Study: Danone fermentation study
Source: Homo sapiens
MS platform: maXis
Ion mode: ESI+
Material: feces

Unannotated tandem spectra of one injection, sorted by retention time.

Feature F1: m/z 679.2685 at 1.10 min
strong (>30%): 337.104 365.137 366.142
medium (5-30%): 338.111
weak (<5%): 120.057 163.078 199.870 282.959 321.924 361.082 364.948 366.937 367.138 372.149 394.875 415.111 472.480 478.383 485.076 514.728 541.940 572.067

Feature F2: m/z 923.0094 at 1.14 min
strong (>30%): 677.975 789.994 923.013
medium (5-30%): 229.924 245.933 247.935 250.911 319.934 321.930 431.954 433.943 453.953 565.963 657.975 678.973 790.988
weak (<5%): 175.993 341.934 359.939 543.957 545.952 566.959

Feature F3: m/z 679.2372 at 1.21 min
strong (>30%): 337.106 365.135
medium (5-30%): 338.110 366.139
weak (<5%): 167.104 291.799 291.961 297.065 332.909 337.016 363.193 365.966 367.151 369.931 375.293 448.417 500.112 508.311 542.409 559.012 590.551 664.552

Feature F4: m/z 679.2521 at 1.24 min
strong (>30%): 337.105 365.137
medium (5-30%): 338.108 365.096 366.139 367.145
weak (<5%): 222.126 257.097 312.909 337.048 337.938 339.120 364.861 385.157 444.040 449.112 502.104 524.685 535.462 552.043 592.168 618.593

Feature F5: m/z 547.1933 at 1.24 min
strong (>30%): 337.105
medium (5-30%): 233.075 334.087 338.108 339.109 431.204
weak (<5%): 85.025 150.983 153.021 163.072 260.093 262.114 294.880 326.769 337.025 354.873 391.834 427.108 431.051 441.097 481.587 502.160

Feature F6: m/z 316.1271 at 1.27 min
strong (>30%): 149.059
medium (5-30%): 105.033 150.063
weak (<5%): 77.037 175.101

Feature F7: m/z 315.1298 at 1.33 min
strong (>30%): 149.060
medium (5-30%): 105.034 150.064
weak (<5%): 102.089 149.024 151.066 297.244

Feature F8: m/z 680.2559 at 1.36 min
strong (>30%): 337.105 365.136
medium (5-30%): 338.106 366.138
weak (<5%): 125.089 163.024 265.090 337.046 358.180 361.037 365.075 367.144 381.046 388.021 417.082 450.989 473.251 482.947 518.000 545.046 632.347 644.579

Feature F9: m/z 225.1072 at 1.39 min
strong (>30%): 225.111
medium (5-30%): 91.054 111.082 112.087 118.920 132.091 135.116 139.036 141.087 141.129 141.957 145.069 154.940 155.963 163.096 166.994 173.965 178.999 184.967 207.130 215.022
weak (<5%): 207.101

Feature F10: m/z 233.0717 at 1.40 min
strong (>30%): 215.016
medium (5-30%): 105.036 133.085 149.016 155.084 161.051 163.075 173.073 175.006 179.008 180.002 181.087 190.967 201.930 208.939 221.066

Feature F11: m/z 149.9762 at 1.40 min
strong (>30%): 105.034 149.977
medium (5-30%): 95.049 123.084 125.036
weak (<5%): 102.979 106.035 115.009 122.017 124.045 132.005

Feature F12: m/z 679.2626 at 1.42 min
strong (>30%): 337.105 365.138
medium (5-30%): 366.143 367.140
weak (<5%): 140.034 169.109 290.136 311.077 320.905 338.104 427.416 431.840 441.717 465.974 467.021 518.734 533.175 575.662 585.837 590.059 626.564 675.477

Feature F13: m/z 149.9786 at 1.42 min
strong (>30%): 105.033 149.978
medium (5-30%): 78.039 84.960 116.989 120.952 139.058
weak (<5%): 95.987 97.064 118.932 131.053

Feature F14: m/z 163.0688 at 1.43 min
strong (>30%): 105.034
medium (5-30%): 131.035 132.027 139.052 148.058

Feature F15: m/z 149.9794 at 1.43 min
strong (>30%): 105.034 149.977
medium (5-30%): 77.041 89.065 106.039 113.944 118.935 132.951
weak (<5%): 104.013 132.003

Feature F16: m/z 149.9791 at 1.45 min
strong (>30%): 105.034 149.977
medium (5-30%): 87.015 106.040 115.010 120.949 126.046 129.029 130.047

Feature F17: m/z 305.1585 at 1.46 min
strong (>30%): 305.157
medium (5-30%): 77.035 98.979 113.065 136.070 144.106 149.059 160.044 223.104 253.026 253.112 255.081 256.102 261.151 283.979 286.071 300.947 301.014
weak (<5%): 184.104 260.886 283.043 303.172

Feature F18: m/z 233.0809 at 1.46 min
strong (>30%): 233.079
medium (5-30%): 105.035 160.992 197.011 197.025 209.066 215.023
weak (<5%): 101.060 148.048 179.009 190.974 191.113 205.005 218.078 219.974 223.053 225.068

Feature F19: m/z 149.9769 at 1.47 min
strong (>30%): 105.034 149.978
medium (5-30%): 85.888 89.057 95.990 106.037
weak (<5%): 95.049 110.009 120.952 125.956 132.005 138.020

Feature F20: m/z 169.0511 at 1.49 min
strong (>30%): 169.049
medium (5-30%): 83.048 84.960 98.009 111.009 111.041 126.030 126.981 141.057 144.982 151.079 152.906 157.985

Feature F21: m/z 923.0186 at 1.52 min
strong (>30%): 677.980 789.990 923.016
medium (5-30%): 229.924 247.933 268.925 299.925 319.933 321.934 339.943 341.934 453.951 545.963 565.961 657.973 678.961 790.996
weak (<5%): 175.988 248.918 250.916 563.962 677.914

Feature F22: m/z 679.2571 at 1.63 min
strong (>30%): 337.105 365.137
medium (5-30%): 338.109 366.138
weak (<5%): 149.056 183.111 242.008 262.987 349.065 365.196 367.145 369.015 371.983 404.905 411.671 517.061 523.910 544.049 559.581 581.102 606.614 636.463

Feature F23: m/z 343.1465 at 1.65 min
strong (>30%): 163.076
medium (5-30%): 105.034 163.048 164.079
weak (<5%): 91.052 106.032 126.054 140.043 141.036 161.806 162.970 166.087 188.036 203.025 233.046 238.923 239.057 242.079 268.084 303.047 333.138 341.178

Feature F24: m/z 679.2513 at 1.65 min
strong (>30%): 337.107 365.136
medium (5-30%): 338.108 366.142
weak (<5%): 105.033 189.006 197.023 204.842 246.974 255.086 305.018 339.116 365.038 365.824 367.150 467.168 499.570 502.103 511.764 523.058 589.024 677.155

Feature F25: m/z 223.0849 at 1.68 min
strong (>30%): 101.952 136.112 149.061 151.133 160.915 177.057 182.976 187.119 200.975 215.032 217.012

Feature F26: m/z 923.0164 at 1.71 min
strong (>30%): 677.976 789.989 923.013
medium (5-30%): 245.935 247.930 250.911 321.931 433.942 453.953 543.958 545.957 565.963 657.964 678.978 790.996
weak (<5%): 175.989 229.925 256.963 299.927 431.954 454.950 808.018

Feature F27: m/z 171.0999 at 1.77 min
strong (>30%): 171.101
medium (5-30%): 82.040 110.029 127.022 133.107 138.058 143.996 153.094 165.006 166.985
weak (<5%): 114.093

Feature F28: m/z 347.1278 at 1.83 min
strong (>30%): 153.056 154.064 185.082
medium (5-30%): 125.060 179.003 186.082 215.023 253.043 322.097
weak (<5%): 87.044 118.922 127.037 139.039 143.124 155.034 155.061 216.007 219.131 314.144 331.178 333.062 340.919

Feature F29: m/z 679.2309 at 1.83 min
strong (>30%): 337.107 365.138 366.137
medium (5-30%): 338.106
weak (<5%): 146.972 164.083 213.207 317.049 337.063 361.185 367.144 368.026 373.945 385.151 408.060 417.965 431.171 446.532 490.592 538.015 574.063 583.180

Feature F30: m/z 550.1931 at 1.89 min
strong (>30%): 303.085 337.105 338.108
medium (5-30%): 233.079 304.093 339.113 435.121 550.191
weak (<5%): 105.035 106.950 150.064 207.063 207.103 217.047 219.016 249.112 327.054 365.126 502.064 508.142 517.920 526.982

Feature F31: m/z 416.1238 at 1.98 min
strong (>30%): 151.040 303.087 416.120
medium (5-30%): 116.073 123.047 147.046 149.057 193.027 205.080 207.018 209.074 227.085 243.068 261.012 268.068 279.846 303.042 304.089 324.084 371.106 380.024 391.276

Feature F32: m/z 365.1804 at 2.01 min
strong (>30%): 347.171 365.178
medium (5-30%): 113.017 121.066 125.094 168.071 179.004 185.996 187.135 196.867 214.057 239.094 268.069 269.138 285.071 298.122 307.979 318.981 348.177 363.162
weak (<5%): 166.130 207.083

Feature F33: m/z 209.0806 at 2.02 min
strong (>30%): 149.061 209.078
medium (5-30%): 87.046 105.034 151.038 158.041 161.067 176.979 178.062 179.030 188.066 190.134 194.063
weak (<5%): 125.073 135.115 145.103 162.033 163.103 177.006 194.014 207.021

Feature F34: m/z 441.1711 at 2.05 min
strong (>30%): 441.173
medium (5-30%): 233.077 399.083
weak (<5%): 129.096 131.073 149.061 165.095 183.096 204.087 209.025 235.086 251.123 259.038 287.985 336.039 337.096 342.998 388.139 397.048 404.252 406.143 410.954

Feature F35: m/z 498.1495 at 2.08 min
strong (>30%): 185.081 498.149
medium (5-30%): 84.061 115.037 133.050 143.002 153.057 154.062 167.072 170.055 186.090 197.079 209.081 227.092 281.106 299.112 313.058 317.124 318.127 337.100 340.095 348.136

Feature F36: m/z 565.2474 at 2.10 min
strong (>30%): 251.126
medium (5-30%): 185.082 251.062 252.129 303.077 337.105 435.128 439.075 455.042 563.124 563.160
weak (<5%): 181.049 230.049 284.062 304.080 355.111 389.027 397.130 397.651 491.042 504.044 517.180

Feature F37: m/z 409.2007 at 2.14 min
strong (>30%): 409.202
medium (5-30%): 81.032 115.036 140.005 149.063 166.011 178.984 180.072 207.051 215.103 233.081 278.156 289.819 299.052 302.071 303.132 316.986 360.091 391.198 392.189 393.209 407.189

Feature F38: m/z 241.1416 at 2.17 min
strong (>30%): 241.143
medium (5-30%): 97.063 100.992 123.112 135.074 136.064 141.093 148.049 151.990 159.101 163.013 163.074 170.909 171.973 178.999 201.006 212.131 213.038 219.080 225.048 225.153 235.008

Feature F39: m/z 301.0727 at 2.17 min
strong (>30%): 301.073
medium (5-30%): 81.058 85.067 86.095 146.966 178.995 193.144 197.012 202.107 219.053 221.148 222.088 223.053 227.015 244.053 247.089 254.868 256.108 269.069 280.052 285.021 292.116

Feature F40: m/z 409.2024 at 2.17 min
strong (>30%): 391.197 409.203
medium (5-30%): 391.167 392.190 407.182
weak (<5%): 148.989 165.058 202.047 203.069 207.105 233.068 241.152 242.149 261.324 263.126 265.071 274.174 292.906 297.113 311.308 321.076 352.037

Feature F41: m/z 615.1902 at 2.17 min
strong (>30%): 337.105
medium (5-30%): 301.073 338.105 339.109
weak (<5%): 149.057 182.057 197.009 260.044 261.015 266.911 302.078 303.112 316.817 331.009 337.157 352.099 365.175 390.079 423.069 589.653 590.053 593.521

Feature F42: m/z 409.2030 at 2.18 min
strong (>30%): 409.203
medium (5-30%): 391.197 392.197
weak (<5%): 120.054 128.008 180.082 188.060 202.988 209.076 217.078 257.062 267.053 287.096 330.808 333.348 365.159 366.222 368.129 393.198 396.177 407.194 407.365

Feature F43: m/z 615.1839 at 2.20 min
strong (>30%): 337.105
medium (5-30%): 301.072 338.108 339.110
weak (<5%): 160.996 163.077 267.053 279.092 300.920 303.072 303.108 306.078 307.178 337.022 337.046 340.106 341.105 431.156 447.518 573.104 584.545 589.369

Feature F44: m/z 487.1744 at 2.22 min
strong (>30%): 209.079 301.075
medium (5-30%): 181.091 207.099 208.105 212.097 215.071 223.097 241.080 241.141 259.027 280.140 300.997 302.075 330.121 341.369 354.136 380.164 390.920 396.131 451.157 484.217

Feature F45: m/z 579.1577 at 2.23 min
strong (>30%): 301.072
medium (5-30%): 267.152 302.077 337.105 338.109 365.132
weak (<5%): 146.076 154.998 204.084 208.981 226.025 233.073 237.118 266.009 281.156 299.150 300.993 350.104 351.142 366.139 555.780 576.824

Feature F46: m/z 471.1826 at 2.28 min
strong (>30%): 471.184
medium (5-30%): 139.041 154.061 167.068 189.079 219.064 233.074 234.083 236.117 246.152 259.079 261.106 312.106 336.738 343.110 348.685 371.016 380.249 384.115 441.166 469.100 469.176

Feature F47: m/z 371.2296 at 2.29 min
strong (>30%): 89.059 133.085 371.233
medium (5-30%): 95.028 124.087 131.035 131.073 134.090 158.997 161.088 177.109 197.012 221.129 224.064 244.077 256.081 265.169 268.074 269.096 283.169 299.063 327.201

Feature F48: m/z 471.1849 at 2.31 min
strong (>30%): 471.188
medium (5-30%): 234.089 235.098 261.115 469.187
weak (<5%): 123.047 125.958 127.078 136.067 137.060 155.072 156.036 179.003 231.055 237.952 252.031 254.023 276.066 288.170 314.924 391.727 440.163

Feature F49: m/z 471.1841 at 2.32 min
strong (>30%): 471.184
medium (5-30%): 139.931 189.065 211.113 234.086 241.128 243.092 259.071 261.105 273.938 294.102 319.077 337.133 341.125 365.137 468.281 469.221
weak (<5%): 84.077 112.051 113.023 159.001 209.089

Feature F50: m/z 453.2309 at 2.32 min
strong (>30%): 435.219 453.233
medium (5-30%): 231.054 334.107 409.177 436.212 437.222 451.205
weak (<5%): 81.033 93.072 149.065 154.018 186.923 189.055 245.110 252.930 285.099 302.981 314.098 320.099 337.114 365.178

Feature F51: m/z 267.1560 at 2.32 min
strong (>30%): 249.111 267.156
medium (5-30%): 111.117 149.056 149.101 156.108 157.066 164.967 182.100 187.072 189.096 204.079 208.107 218.089 219.105 227.051 231.048 231.104 234.998 245.051 265.036 265.134

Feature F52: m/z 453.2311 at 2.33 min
strong (>30%): 453.231
medium (5-30%): 435.221
weak (<5%): 149.062 182.992 213.118 225.116 252.030 258.067 281.130 283.055 283.152 320.170 341.238 356.108 371.214 399.702 413.121 433.196 435.146 436.225 451.038 451.217

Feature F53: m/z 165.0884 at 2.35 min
strong (>30%): 165.087
medium (5-30%): 84.960 95.085 105.033 122.987 125.986 132.044 143.997
weak (<5%): 143.155 155.111

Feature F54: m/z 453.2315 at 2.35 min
strong (>30%): 435.222 453.232
medium (5-30%): 299.113 436.223 451.210
weak (<5%): 109.066 131.070 151.035 192.879 209.104 223.064 231.030 253.097 257.004 296.087 300.072 332.054 341.251 366.120 404.224 436.671 446.162

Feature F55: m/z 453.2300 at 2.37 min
strong (>30%): 453.230
medium (5-30%): 140.074 185.028 191.019 224.953 241.063 246.111 251.126 267.164 334.103 337.176 361.031 386.064 435.226 451.208
weak (<5%): 211.067 229.156 285.064 299.092 326.997 411.026 451.135

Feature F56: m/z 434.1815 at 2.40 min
strong (>30%): 151.040 303.088 415.259 432.277
medium (5-30%): 88.870 89.058 140.042 147.047 149.061 165.052 195.085 223.111 233.080 239.029 255.114 265.120 271.085 303.048 304.101 313.146 318.115 352.130

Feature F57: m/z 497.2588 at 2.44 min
strong (>30%): 497.256
medium (5-30%): 137.059 149.063 215.026 271.093 337.106 453.197 479.252 480.248
weak (<5%): 85.101 87.042 151.043 238.057 261.059 279.094 283.096 287.119 296.040 337.051 354.758 377.087 495.235

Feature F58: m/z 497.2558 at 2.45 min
strong (>30%): 479.244 497.256
medium (5-30%): 239.134 267.159 337.102 382.201 453.196 480.247 495.238
weak (<5%): 167.076 169.110 200.083 209.162 210.071 259.042 283.149 302.880 331.267 349.081 349.118 430.810 479.348

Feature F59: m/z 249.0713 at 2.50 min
strong (>30%): 249.073
medium (5-30%): 149.016 151.039 155.057 157.089 174.966 174.984 190.069 197.016 215.021 226.923 236.124 242.075
weak (<5%): 163.027 191.055 205.092 218.073

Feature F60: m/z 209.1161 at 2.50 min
strong (>30%): 209.117
medium (5-30%): 85.028 91.056 105.033 109.045 120.056 122.084 127.077 128.058 134.102 149.059 164.112 166.085 179.073 180.143 191.148 193.102 199.081
weak (<5%): 120.084 123.044 135.083 180.084
